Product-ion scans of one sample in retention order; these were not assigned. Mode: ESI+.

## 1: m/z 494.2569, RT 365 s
Mz = [83.0494, 84.0809, 88.0758, 102.0914, 107.0493, 131.0492, 133.0649, 135.0806, 147.0474, 165.0582, 173.0962, 175.1122, 191.1066, 207.0840, 223.0968, 247.0966, 250.1036, 265.1067, 305.1541, 387.1284, 413.1419, 420.2192, 447.3470, 476.2480, 494.2575]
abundance = [1, 7, 1, 22, 1, 1, 1, 9, 1, 10, 12, 1, 1, 1, 16, 1, 1, 4, 1, 1, 1, 1, 1, 5, 100]

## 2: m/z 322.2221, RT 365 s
Mz = [75.0443, 83.0493, 87.0442, 97.0648, 101.0598, 113.0598, 115.0755, 129.0547, 131.0703, 171.1017, 187.0967, 189.1122, 247.1541, 305.1954, 322.2223]
abundance = [19, 5, 12, 8, 6, 13, 6, 100, 24, 6, 6, 44, 17, 34, 15]

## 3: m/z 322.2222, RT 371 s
Mz = [75.0443, 83.0492, 87.0442, 95.0493, 97.0649, 101.0598, 111.0440, 113.0597, 115.0754, 129.0547, 131.0703, 171.1019, 187.0965, 189.1122, 247.1540, 305.1955, 322.2230]
abundance = [22, 6, 15, 4, 10, 6, 4, 25, 10, 100, 26, 4, 15, 47, 33, 51, 21]

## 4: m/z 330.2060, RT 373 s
Mz = [84.0809, 102.0913, 107.0491, 135.0804, 178.1227, 196.1333, 241.1223, 267.1376, 312.1950, 330.2061]
abundance = [10, 21, 2, 21, 1, 1, 1, 8, 1, 100]

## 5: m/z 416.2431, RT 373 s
Mz = [84.0809, 102.0913, 173.0961, 189.0910, 221.1174, 321.1483, 384.2171, 416.2433]
abundance = [16, 34, 8, 25, 13, 4, 100, 80]

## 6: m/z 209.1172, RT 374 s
Mz = [107.0491, 135.0804, 209.1173]
abundance = [15, 100, 14]

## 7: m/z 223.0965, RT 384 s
Mz = [95.0491, 107.0491, 135.0803, 223.0965]
abundance = [3, 22, 100, 62]

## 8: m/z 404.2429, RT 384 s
Mz = [84.0808, 100.0756, 102.0912, 131.0490, 145.0647, 173.0960, 236.1643, 404.2431]
abundance = [5, 3, 44, 2, 3, 10, 66, 100]

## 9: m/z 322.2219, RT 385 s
Mz = [75.0442, 83.0492, 87.0441, 95.0491, 97.0648, 99.0804, 101.0597, 111.0440, 113.0597, 115.0753, 129.0546, 131.0702, 171.1015, 187.0964, 189.1121, 247.1538, 305.1951, 322.2222]
abundance = [28, 7, 18, 4, 9, 3, 9, 5, 25, 9, 100, 36, 4, 16, 58, 28, 70, 17]

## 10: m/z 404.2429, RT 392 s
Mz = [84.0808, 91.0541, 102.0912, 119.0490, 131.0491, 149.0597, 161.0960, 173.0960, 191.1065, 196.1331, 209.1171, 404.2434]
abundance = [3, 6, 8, 79, 7, 13, 64, 4, 7, 5, 6, 100]

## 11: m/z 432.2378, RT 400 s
Mz = [84.0808, 102.0913, 103.0388, 107.0490, 135.0803, 173.0961, 237.1120, 414.2286, 432.2380]
abundance = [9, 19, 2, 1, 9, 11, 11, 1, 100]

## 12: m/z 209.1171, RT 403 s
Mz = [107.0490, 135.0802, 209.1171]
abundance = [15, 100, 14]

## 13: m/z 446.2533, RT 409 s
Mz = [84.0808, 102.0913, 117.0545, 135.0803, 173.0960, 191.1064, 428.2443, 446.2535]
abundance = [9, 21, 17, 2, 9, 1, 1, 100]

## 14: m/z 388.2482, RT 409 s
Mz = [84.0809, 102.0913, 104.9828, 107.0491, 117.0909, 135.0804, 173.0962, 179.0197, 193.1224, 307.1698, 388.2463]
abundance = [7, 16, 1, 1, 1, 11, 5, 1, 5, 1, 100]

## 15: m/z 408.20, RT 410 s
Mz = [135.0804, 209.1172, 223.0965]
abundance = [31, 22, 100]

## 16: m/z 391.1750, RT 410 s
Mz = [107.0490, 135.0803, 209.1172, 223.0964]
abundance = [7, 63, 19, 100]

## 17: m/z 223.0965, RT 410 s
Mz = [95.0491, 107.0491, 135.0804, 223.0966]
abundance = [3, 23, 100, 62]

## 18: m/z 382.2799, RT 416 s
Mz = [75.0443, 87.0441, 97.0648, 99.0804, 101.0962, 113.0597, 115.0754, 117.0910, 133.0859, 157.1223, 173.1173, 175.1329, 191.1278, 193.1433, 231.1593, 233.1745, 249.1695, 307.2109, 365.2536]
abundance = [30, 5, 17, 11, 6, 17, 71, 100, 45, 4, 26, 23, 21, 3, 3, 4, 16, 9, 97]

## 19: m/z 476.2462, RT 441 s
Mz = [75.0265, 84.0808, 102.0913, 135.0804, 147.0474, 173.0961, 458.2358, 476.2465]
abundance = [3, 11, 24, 2, 20, 10, 2, 100]

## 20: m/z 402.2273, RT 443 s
Mz = [84.0808, 91.0542, 102.0913, 119.0857, 119.9936, 147.0804, 151.9657, 173.0962, 207.1016, 279.1368, 384.2185, 402.2277]
abundance = [10, 1, 22, 1, 1, 2, 1, 11, 22, 1, 1, 100]

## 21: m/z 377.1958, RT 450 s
Mz = [91.0542, 119.0491, 131.0491, 149.0597, 161.0961, 173.0961, 191.1066, 209.1172]
abundance = [8, 100, 11, 17, 100, 8, 14, 12]

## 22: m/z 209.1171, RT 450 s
Mz = [91.0542, 107.0491, 119.0491, 131.0491, 135.0803, 145.0647, 149.0597, 161.0960, 173.0960]
abundance = [18, 6, 100, 11, 4, 5, 4, 21, 5]

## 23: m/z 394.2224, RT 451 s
Mz = [91.0541, 119.0491, 131.0491, 149.0597, 161.0961, 173.0960, 191.1065, 209.1172]
abundance = [4, 72, 8, 17, 100, 6, 24, 33]

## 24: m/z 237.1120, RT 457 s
Mz = [95.0491, 103.0389, 107.0491, 135.0804, 237.1121]
abundance = [3, 31, 20, 100, 56]

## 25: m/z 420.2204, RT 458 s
Mz = [83.0492, 84.0809, 102.0913, 107.0491, 117.0911, 133.0652, 135.0804, 173.0962, 189.0910, 223.0966, 225.0944, 237.1119, 402.2093, 420.2206]
abundance = [1, 11, 21, 1, 1, 1, 22, 9, 12, 1, 4, 1, 1, 100]

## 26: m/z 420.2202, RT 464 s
Mz = [84.0808, 102.0913, 107.0491, 135.0804, 173.0961, 225.0945, 402.2102, 420.2206]
abundance = [10, 20, 1, 20, 9, 3, 1, 100]

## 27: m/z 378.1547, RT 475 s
Mz = [107.0491, 129.0182, 179.0703, 185.0810, 195.0652, 378.1544]
abundance = [31, 6, 100, 5, 88, 9]

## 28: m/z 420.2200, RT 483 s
Mz = [84.0809, 102.0914, 107.0492, 117.0911, 133.0649, 135.0804, 173.0961, 189.0911, 225.0944, 402.2089, 420.2205]
abundance = [10, 21, 2, 1, 1, 20, 9, 1, 3, 1, 100]

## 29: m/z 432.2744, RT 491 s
Mz = [84.0809, 102.0913, 115.0753, 135.0804, 173.0961, 205.1224, 368.2222, 400.2484, 432.2746]
abundance = [11, 100, 4, 16, 8, 4, 7, 97, 44]

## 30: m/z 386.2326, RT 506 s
Mz = [84.0809, 87.0441, 88.0757, 102.0913, 105.0698, 107.0490, 118.0862, 133.0648, 135.0805, 145.0858, 147.0805, 151.0751, 173.0962, 175.1118, 191.1067, 213.1275, 236.1638, 251.1071, 252.1592, 386.2327]
abundance = [2, 4, 3, 6, 1, 1, 13, 7, 3, 2, 1, 1, 1, 15, 2, 1, 1, 1, 19, 100]

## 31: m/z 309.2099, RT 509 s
Mz = [145.0543, 227.1325, 309.2099]
abundance = [45, 78, 100]

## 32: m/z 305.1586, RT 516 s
Mz = [111.0075, 129.0181, 139.0024, 147.0286, 157.0131, 185.0807]
abundance = [5, 100, 23, 5, 26, 36]

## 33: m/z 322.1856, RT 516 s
Mz = [111.0075, 129.0181, 139.0024, 147.0286, 157.0131, 185.0806, 203.0911, 213.0755, 231.0861, 259.1535]
abundance = [4, 100, 16, 6, 30, 66, 8, 5, 5, 7]

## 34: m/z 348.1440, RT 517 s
Mz = [107.0490, 113.0596, 135.0804, 165.0546, 179.0703, 330.2897, 348.1441]
abundance = [10, 36, 3, 100, 31, 5, 6]

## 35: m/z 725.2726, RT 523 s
Mz = [81.0700, 83.0492, 85.0283, 85.0649, 87.0441, 89.0056, 97.0648, 99.0440, 101.0597, 104.9827, 107.0491, 109.0648, 113.0597, 115.0753, 117.0910, 122.9933, 127.0753, 129.0911, 133.0647, 135.0804, 136.0840, 141.0910, 159.1015, 161.0088, 163.0244, 177.1126, 179.0194, 181.0859, 209.1173, 210.1205, 215.1279, 217.1440, 237.0615, 447.3465, 540.2670, 725.2641]
abundance = [29, 100, 6, 6, 28, 13, 6, 9, 19, 98, 24, 13, 5, 19, 8, 6, 66, 14, 7, 23, 6, 21, 14, 6, 9, 6, 38, 18, 32, 15, 5, 7, 9, 14, 7, 7]

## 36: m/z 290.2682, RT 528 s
Mz = [86.0603, 88.0757, 118.0863, 122.0812, 242.2478, 272.2337, 272.2588, 290.2686]
abundance = [1, 7, 3, 7, 37, 3, 1, 100]

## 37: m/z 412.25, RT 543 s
Mz = [131.0491, 167.0258, 185.0364, 227.0834, 271.2264]
abundance = [17, 100, 32, 56, 20]

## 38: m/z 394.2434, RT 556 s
Mz = [129.0182, 157.0132, 185.0809, 203.0913, 259.1537]
abundance = [100, 7, 90, 14, 16]

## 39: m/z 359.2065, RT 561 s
Mz = [129.0181, 139.0025, 147.0287, 157.0132, 183.0652, 185.0807, 257.1379, 359.2056]
abundance = [100, 9, 4, 20, 22, 55, 7, 6]

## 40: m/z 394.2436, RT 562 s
Mz = [129.0181, 139.0025, 157.0131, 183.0652, 185.0807, 257.1380, 259.1536, 341.1959, 359.2064]
abundance = [100, 6, 14, 5, 67, 4, 11, 9, 8]

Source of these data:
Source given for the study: environmental samples
MS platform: Q Exactive
Preparation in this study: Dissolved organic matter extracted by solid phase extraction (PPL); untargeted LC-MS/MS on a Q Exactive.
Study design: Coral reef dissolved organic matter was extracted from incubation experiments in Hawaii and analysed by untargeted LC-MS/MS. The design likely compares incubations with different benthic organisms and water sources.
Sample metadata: extract: solid phase extraction PPL; material: coral reef dissolved organic matter (PPL extract); setting: coral reef incubation experiment
Data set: Coral reef DOM - REACTOME Hawaii 2017
Accession: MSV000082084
